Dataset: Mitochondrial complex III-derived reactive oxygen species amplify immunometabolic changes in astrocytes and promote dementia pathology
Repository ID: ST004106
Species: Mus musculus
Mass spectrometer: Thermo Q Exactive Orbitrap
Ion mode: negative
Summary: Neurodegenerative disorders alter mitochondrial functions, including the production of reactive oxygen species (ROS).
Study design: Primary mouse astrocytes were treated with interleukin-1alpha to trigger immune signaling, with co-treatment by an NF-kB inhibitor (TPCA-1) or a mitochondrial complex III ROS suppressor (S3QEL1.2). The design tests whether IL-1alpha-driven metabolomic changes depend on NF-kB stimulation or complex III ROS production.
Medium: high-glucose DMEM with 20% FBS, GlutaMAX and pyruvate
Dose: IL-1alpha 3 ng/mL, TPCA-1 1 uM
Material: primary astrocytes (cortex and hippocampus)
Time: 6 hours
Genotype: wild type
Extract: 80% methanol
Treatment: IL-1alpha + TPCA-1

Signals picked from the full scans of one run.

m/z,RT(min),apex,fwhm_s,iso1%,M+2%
97.041,12.71,8.7e4,298,-,-
125.044,12.71,8.6e4,293,-,-
82.041,12.71,6.9e4,293,-,-
198.959,12.71,5.2e4,14,-,-
108.045,12.71,5.1e4,21,-,-
72.009,12.71,4.6e4,14,-,-
197.056,12.71,4.5e4,7,-,-
116.983,12.71,4.3e4,30,-,-
97.029,12.71,4.1e4,27,-,-
88.040,12.74,3.5e5,264,-,-
387.092,12.74,2.8e5,14,14,-
193.953,12.74,2.3e5,30,-,-
279.566,12.74,1.7e5,14,-,-
391.020,12.74,6.8e4,6,-,-
131.071,12.74,6.2e4,13,-,-
414.885,12.74,5.8e4,25,-,-
215.033,12.74,5.0e4,20,-,-
518.844,12.74,4.4e4,12,-,-
485.069,12.74,4.0e4,12,-,-
142.026,12.74,4.0e4,9,-,-
486.798,12.74,4.0e4,9,-,-
110.025,12.76,1.1e5,405,-,-
94.030,12.76,9.4e4,300,-,-
257.176,12.76,7.3e4,293,-,-
806.751,12.76,4.5e4,11,-,-
99.045,12.76,4.5e4,297,-,-
271.104,12.76,4.4e4,11,-,-
154.026,12.76,4.2e4,27,-,-
163.040,12.76,3.8e4,296,-,-
138.019,12.78,2.4e5,311,-,-
172.025,12.78,2.0e5,15,-,-
194.900,12.78,1.3e5,35,-,-
137.986,12.78,8.0e4,79,-,-
168.030,12.78,4.6e4,292,-,-
561.143,12.78,4.5e4,7,-,-
166.014,12.78,3.4e4,42,-,-
149.035,12.78,3.2e4,14,-,-
135.945,12.80,3.2e5,30,-,-
83.025,12.80,2.1e5,302,-,-
261.001,12.80,2.0e5,14,-,-
